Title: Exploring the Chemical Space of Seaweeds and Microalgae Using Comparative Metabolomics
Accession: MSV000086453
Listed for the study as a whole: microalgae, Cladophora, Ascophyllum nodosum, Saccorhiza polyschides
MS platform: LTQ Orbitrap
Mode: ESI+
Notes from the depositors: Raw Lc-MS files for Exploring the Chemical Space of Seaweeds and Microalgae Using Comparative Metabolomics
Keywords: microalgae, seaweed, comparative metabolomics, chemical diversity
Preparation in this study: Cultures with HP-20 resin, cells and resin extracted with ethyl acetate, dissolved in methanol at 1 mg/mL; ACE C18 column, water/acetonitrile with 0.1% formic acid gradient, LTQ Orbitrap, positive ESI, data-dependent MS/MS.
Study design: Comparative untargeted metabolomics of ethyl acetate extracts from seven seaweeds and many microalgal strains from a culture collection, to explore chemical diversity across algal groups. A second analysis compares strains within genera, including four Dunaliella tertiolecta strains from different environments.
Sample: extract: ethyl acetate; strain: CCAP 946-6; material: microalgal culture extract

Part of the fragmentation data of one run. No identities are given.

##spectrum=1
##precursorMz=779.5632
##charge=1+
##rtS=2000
m/z               RelativeIntensity
204.779           48
204.844           45
204.856           76
204.865           227
204.951           45
274.210           57
284.066           119
302.314           46
373.231           48
472.368           59
497.306           109
523.323           70
645.339           60
779.562           999

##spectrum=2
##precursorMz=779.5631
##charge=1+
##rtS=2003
m/z               RelativeIntensity
204.855           120
204.864           236
252.080           56
284.066           161
289.070           49
373.211           64
418.414           67
419.991           49
472.346           66
497.309           76
537.426           67
645.321           92
671.809           54
779.563           999

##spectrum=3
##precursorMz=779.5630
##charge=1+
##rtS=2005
m/z               RelativeIntensity
204.776           67
204.851           96
204.861           361
204.946           76
284.066           190
329.244           76
409.808           61
448.136           61
497.307           119
523.324           67
537.457           70
645.315           91
647.851           59
779.562           999

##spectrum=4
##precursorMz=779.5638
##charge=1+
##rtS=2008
m/z               RelativeIntensity
204.775           57
204.850           61
204.861           280
204.871           75
284.066           163
334.984           56
389.477           68
414.713           51
455.930           64
472.393           59
497.306           78
537.474           57
645.295           119
779.562           999

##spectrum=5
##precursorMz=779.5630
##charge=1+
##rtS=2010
m/z               RelativeIntensity
204.845           46
204.855           85
204.862           233
220.869           45
244.134           47
249.857           45
284.066           118
329.224           59
334.986           49
373.239           61
418.442           44
497.309           86
645.278           68
779.562           999

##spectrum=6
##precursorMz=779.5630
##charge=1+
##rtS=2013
m/z               RelativeIntensity
204.840           53
204.855           59
204.864           317
204.948           68
218.061           54
284.067           146
361.097           48
466.942           49
472.334           63
497.308           140
587.463           52
612.438           55
645.252           127
779.562           999

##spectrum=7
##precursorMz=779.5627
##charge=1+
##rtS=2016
m/z               RelativeIntensity
204.780           93
204.865           370
204.950           72
249.856           81
284.066           180
331.381           71
389.474           69
418.444           108
472.388           135
497.306           177
537.467           75
616.994           76
645.265           111
779.562           999

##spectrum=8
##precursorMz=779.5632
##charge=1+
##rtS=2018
m/z               RelativeIntensity
204.841           78
204.864           345
204.950           62
249.861           68
274.221           68
284.067           152
302.330           58
329.214           72
363.131           58
448.102           77
497.308           141
645.265           107
713.589           61
779.562           999

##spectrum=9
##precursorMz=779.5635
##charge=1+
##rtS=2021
m/z               RelativeIntensity
204.859           328
204.874           74
204.944           69
242.192           60
249.845           86
258.276           60
274.203           61
284.067           189
329.230           70
472.365           72
497.308           134
645.292           91
732.288           60
779.562           999

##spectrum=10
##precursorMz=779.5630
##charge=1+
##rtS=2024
m/z               RelativeIntensity
204.859           275
284.066           144
334.969           54
403.683           49
418.420           66
428.913           51
497.306           79
523.320           66
537.437           70
580.825           48
586.260           49
631.982           54
645.269           89
779.561           999

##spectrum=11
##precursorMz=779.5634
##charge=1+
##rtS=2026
m/z               RelativeIntensity
204.774           70
204.859           319
204.871           62
252.044           67
284.066           171
302.296           63
329.201           81
334.948           66
418.397           81
424.061           59
497.305           123
616.925           80
645.234           111
779.561           999

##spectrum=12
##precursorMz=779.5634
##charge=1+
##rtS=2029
m/z               RelativeIntensity
204.848           66
204.854           123
204.863           379
204.949           74
284.066           197
389.479           78
418.429           71
472.375           67
497.308           125
523.436           71
635.897           68
645.227           105
777.031           69
779.562           999

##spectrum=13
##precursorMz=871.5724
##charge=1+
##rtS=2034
m/z               RelativeIntensity
284.066           191
334.967           88
373.221           115
404.395           71
418.417           95
436.751           71
448.051           86
464.502           79
472.356           108
593.274           82
645.203           111
653.559           71
662.284           73
871.570           999

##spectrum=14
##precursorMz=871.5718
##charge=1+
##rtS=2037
m/z               RelativeIntensity
252.037           56
258.316           78
284.067           182
322.980           60
373.208           65
418.401           96
472.342           67
478.512           54
593.274           54
645.216           99
715.500           68
715.742           52
731.629           56
871.570           999

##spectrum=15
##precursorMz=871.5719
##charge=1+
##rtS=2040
m/z               RelativeIntensity
252.059           50
258.310           71
284.066           156
302.317           61
328.258           48
329.219           70
411.151           50
418.429           78
472.367           88
645.270           113
714.589           49
715.534           48
845.208           49
871.571           999

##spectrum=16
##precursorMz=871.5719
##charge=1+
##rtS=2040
m/z               RelativeIntensity
258.307           345
284.066           999
329.220           328
373.234           339
389.468           398
418.431           339
448.105           329
472.371           532
560.194           304
645.262           393
715.539           313
805.794           377
819.438           370
861.877           318

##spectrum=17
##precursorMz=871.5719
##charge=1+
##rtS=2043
m/z               RelativeIntensity
249.857           318
279.207           306
284.067           999
302.326           384
340.021           337
418.447           398
462.467           330
467.731           310
472.384           424
537.470           427
645.281           618
687.173           351
754.610           316
840.828           413

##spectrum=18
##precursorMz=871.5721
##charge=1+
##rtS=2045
m/z               RelativeIntensity
249.846           327
258.273           436
274.206           442
284.067           999
302.314           413
329.217           367
456.765           385
472.364           453
537.446           376
537.862           313
624.888           306
645.258           762
735.805           371
852.565           298

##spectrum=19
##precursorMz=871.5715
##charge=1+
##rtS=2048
m/z               RelativeIntensity
258.301           387
274.211           328
284.066           999
329.195           409
373.230           319
431.268           412
472.370           339
508.883           300
537.318           311
569.483           358
593.271           320
628.463           312
645.225           560
731.699           310

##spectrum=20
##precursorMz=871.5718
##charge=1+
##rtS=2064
m/z               RelativeIntensity
258.289           429
284.067           999
293.046           375
302.332           375
321.754           383
340.181           367
418.451           475
472.393           406
537.476           487
575.583           394
616.992           461
645.232           739
805.788           434
819.419           367

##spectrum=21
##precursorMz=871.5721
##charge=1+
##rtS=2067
m/z               RelativeIntensity
247.161           291
252.052           343
258.265           370
258.306           325
274.220           414
284.067           999
373.245           328
472.392           313
617.000           314
645.241           373
715.568           288
734.301           323
819.427           365
846.885           310

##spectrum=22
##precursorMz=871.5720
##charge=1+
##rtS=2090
m/z               RelativeIntensity
252.052           328
257.115           251
284.067           999
303.174           253
373.233           336
388.113           321
388.848           284
406.926           248
418.435           283
448.096           321
472.375           324
594.279           343
645.250           523
857.267           251

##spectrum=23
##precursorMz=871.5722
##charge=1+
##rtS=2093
m/z               RelativeIntensity
274.240           454
284.067           999
356.858           299
373.271           418
402.231           290
472.426           509
585.174           316
651.541           284
715.611           485
730.734           381
799.942           308
805.781           445
824.237           275
839.861           396

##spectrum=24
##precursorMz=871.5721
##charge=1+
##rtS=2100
m/z               RelativeIntensity
284.066           209
302.337           62
329.203           80
373.254           66
418.452           63
472.390           71
537.474           64
593.275           95
631.491           66
645.235           107
727.634           56
731.117           70
819.462           82
871.571           999

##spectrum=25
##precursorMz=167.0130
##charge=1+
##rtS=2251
m/z               RelativeIntensity
61.968            28
67.034            30
84.960            999
88.995            30
90.076            27
91.934            29
111.061           30
111.978           33
125.852           35
125.986           918
130.099           27
143.080           27
143.997           444
167.013           52

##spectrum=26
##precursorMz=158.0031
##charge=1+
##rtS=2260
m/z               RelativeIntensity
68.889            31
68.890            33
71.930            36
78.997            82
96.971            38
97.008            165
106.992           269
111.062           33
114.942           31
125.003           164
140.962           34
147.955           33
150.904           35
158.003           999

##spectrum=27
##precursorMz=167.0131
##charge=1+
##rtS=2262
m/z               RelativeIntensity
54.995            64
76.008            56
84.960            999
97.972            56
118.101           60
125.986           888
143.997           402
147.927           60
150.876           63
158.002           61

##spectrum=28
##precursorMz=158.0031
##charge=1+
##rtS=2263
m/z               RelativeIntensity
53.994            25
62.001            25
63.944            28
65.965            28
71.912            29
78.997            60
97.008            161
106.992           296
120.024           42
125.003           167
130.008           48
150.894           27
150.961           25
158.003           999

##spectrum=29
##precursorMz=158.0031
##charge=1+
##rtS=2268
m/z               RelativeIntensity
55.067            20
71.095            26
78.997            63
82.884            21
97.008            160
106.992           303
125.003           176
127.834           24
130.008           72
158.003           999

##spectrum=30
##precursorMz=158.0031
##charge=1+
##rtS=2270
m/z               RelativeIntensity
73.931            23
78.997            81
86.998            21
97.008            158
103.860           28
106.992           261
122.019           25
125.003           205
130.008           60
133.070           20
140.022           19
148.019           36
149.807           20
158.003           999

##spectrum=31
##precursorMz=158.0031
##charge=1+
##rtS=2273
m/z               RelativeIntensity
69.947            18
78.089            21
78.997            88
89.076            19
94.958            20
97.008            127
106.992           271
112.986           18
120.024           28
125.002           186
125.853           21
130.008           72
135.159           24
158.003           999

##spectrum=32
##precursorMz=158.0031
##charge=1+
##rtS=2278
m/z               RelativeIntensity
59.916            20
78.997            98
79.032            23
97.008            148
104.906           21
106.992           295
116.970           20
123.892           24
125.002           201
125.837           29
130.008           83
134.980           24
147.027           26
158.003           999

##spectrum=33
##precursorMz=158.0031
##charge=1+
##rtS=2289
m/z               RelativeIntensity
62.087            22
78.997            97
97.008            149
102.860           22
106.992           262
117.969           23
120.024           31
125.003           176
130.008           52
130.999           23
132.941           23
140.862           25
155.195           24
158.003           999

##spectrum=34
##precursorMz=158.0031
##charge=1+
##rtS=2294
m/z               RelativeIntensity
69.029            23
78.997            74
79.913            22
97.008            168
101.104           24
102.128           22
106.992           321
120.900           21
125.003           156
128.826           27
130.008           78
158.003           999

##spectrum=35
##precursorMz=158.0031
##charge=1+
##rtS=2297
m/z               RelativeIntensity
53.956            26
58.062            22
74.080            28
78.997            91
81.029            27
92.123            28
97.008            159
97.932            28
106.992           342
125.003           178
130.008           66
138.122           24
143.907           24
158.003           999

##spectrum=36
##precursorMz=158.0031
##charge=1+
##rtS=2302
m/z               RelativeIntensity
50.958            23
76.014            30
78.997            75
97.008            134
101.882           28
106.992           265
125.002           175
126.980           24
130.008           63
134.950           26
137.912           23
142.957           22
147.141           23
158.003           999

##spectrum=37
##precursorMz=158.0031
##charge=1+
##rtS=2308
m/z               RelativeIntensity
61.985            27
62.047            28
76.059            29
76.972            31
78.997            95
84.978            27
97.008            164
106.992           286
112.020           32
125.003           207
130.008           61
135.071           33
146.915           30
158.003           999

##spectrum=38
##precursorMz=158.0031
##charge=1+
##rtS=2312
m/z               RelativeIntensity
67.927            25
78.997            75
81.945            26
89.862            22
97.008            149
106.992           277
110.912           30
111.007           25
116.989           28
120.024           27
125.003           184
130.009           70
156.120           32
158.003           999

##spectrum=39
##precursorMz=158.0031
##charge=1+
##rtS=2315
m/z               RelativeIntensity
53.948            28
62.061            29
67.018            31
69.924            36
70.973            36
73.954            30
76.104            28
78.997            110
97.008            144
106.992           338
120.023           38
125.003           217
130.008           33
158.003           999

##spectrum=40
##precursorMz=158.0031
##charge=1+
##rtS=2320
m/z               RelativeIntensity
66.961            27
67.912            30
71.017            29
78.997            65
82.012            33
97.008            148
106.992           252
125.003           180
146.182           27
158.003           999

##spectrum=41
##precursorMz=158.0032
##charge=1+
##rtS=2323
m/z               RelativeIntensity
72.979            27
78.997            58
97.008            169
106.992           295
117.034           28
125.003           178
130.008           47
158.003           999

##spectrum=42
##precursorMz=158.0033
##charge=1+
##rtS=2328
m/z               RelativeIntensity
53.042            27
71.063            27
78.997            70
91.108            28
97.008            144
106.992           250
111.124           27
112.066           29
124.155           29
125.003           175
130.008           44
133.836           28
144.034           29
158.003           999

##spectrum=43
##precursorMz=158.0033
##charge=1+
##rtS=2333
m/z               RelativeIntensity
64.912            30
69.997            31
78.997            48
97.008            204
106.992           324
125.002           146
126.835           40
151.883           35
158.003           999

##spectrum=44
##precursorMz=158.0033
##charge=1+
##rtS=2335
m/z               RelativeIntensity
59.922            32
64.950            34
69.102            34
97.008            157
106.904           38
106.992           264
124.162           35
125.003           190
130.008           54
134.051           34
158.003           999

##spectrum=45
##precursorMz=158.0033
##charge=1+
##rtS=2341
m/z               RelativeIntensity
50.951            27
71.063            32
78.997            102
85.082            31
89.954            34
97.008            113
104.922           33
106.105           37
106.992           285
111.957           31
112.129           35
114.079           38
125.003           114
158.003           999

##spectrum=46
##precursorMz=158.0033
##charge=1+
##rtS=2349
m/z               RelativeIntensity
90.892            37
97.008            131
106.076           35
106.992           255
109.038           33
125.003           173
125.844           40
129.146           36
130.008           53
153.815           39
158.003           999

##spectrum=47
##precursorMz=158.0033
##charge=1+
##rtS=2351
m/z               RelativeIntensity
54.957            35
62.926            38
75.976            34
78.072            43
78.997            74
97.008            150
106.992           284
121.847           40
125.003           153
130.008           56
158.003           999

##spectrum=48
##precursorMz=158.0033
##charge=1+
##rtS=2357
m/z               RelativeIntensity
58.000            46
63.942            43
70.909            44
78.997            119
89.937            47
97.008            216
100.055           47
106.992           242
109.932           44
125.003           197
131.012           47
149.074           42
158.003           999

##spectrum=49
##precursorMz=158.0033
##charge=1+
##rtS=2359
m/z               RelativeIntensity
59.070            30
62.055            31
97.008            143
105.979           34
106.992           274
108.043           30
111.052           31
125.003           177
130.008           38
130.175           31
137.126           37
158.003           999

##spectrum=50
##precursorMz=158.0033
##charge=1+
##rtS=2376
m/z               RelativeIntensity
63.077            36
70.921            46
73.966            38
78.997            66
97.008            153
106.992           256
115.145           38
125.003           210
131.058           38
131.877           38
137.073           35
138.913           35
158.003           999

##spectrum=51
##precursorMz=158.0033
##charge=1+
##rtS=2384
m/z               RelativeIntensity
53.981            35
56.950            37
71.017            45
96.879            40
97.008            161
106.992           314
110.131           39
111.046           36
125.003           192
149.818           43
150.811           43
158.003           999

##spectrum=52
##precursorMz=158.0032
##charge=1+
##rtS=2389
m/z               RelativeIntensity
50.905            42
61.087            41
78.997            92
93.120            48
97.008            108
99.889            41
104.038           41
106.992           246
107.068           46
112.883           47
125.003           214
125.836           47
130.008           72
158.003           999

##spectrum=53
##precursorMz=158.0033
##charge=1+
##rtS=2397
m/z               RelativeIntensity
55.059            41
62.094            40
66.058            37
75.040            37
78.997            70
97.008            153
100.867           39
106.992           220
110.994           41
125.003           160
129.007           46
158.003           999
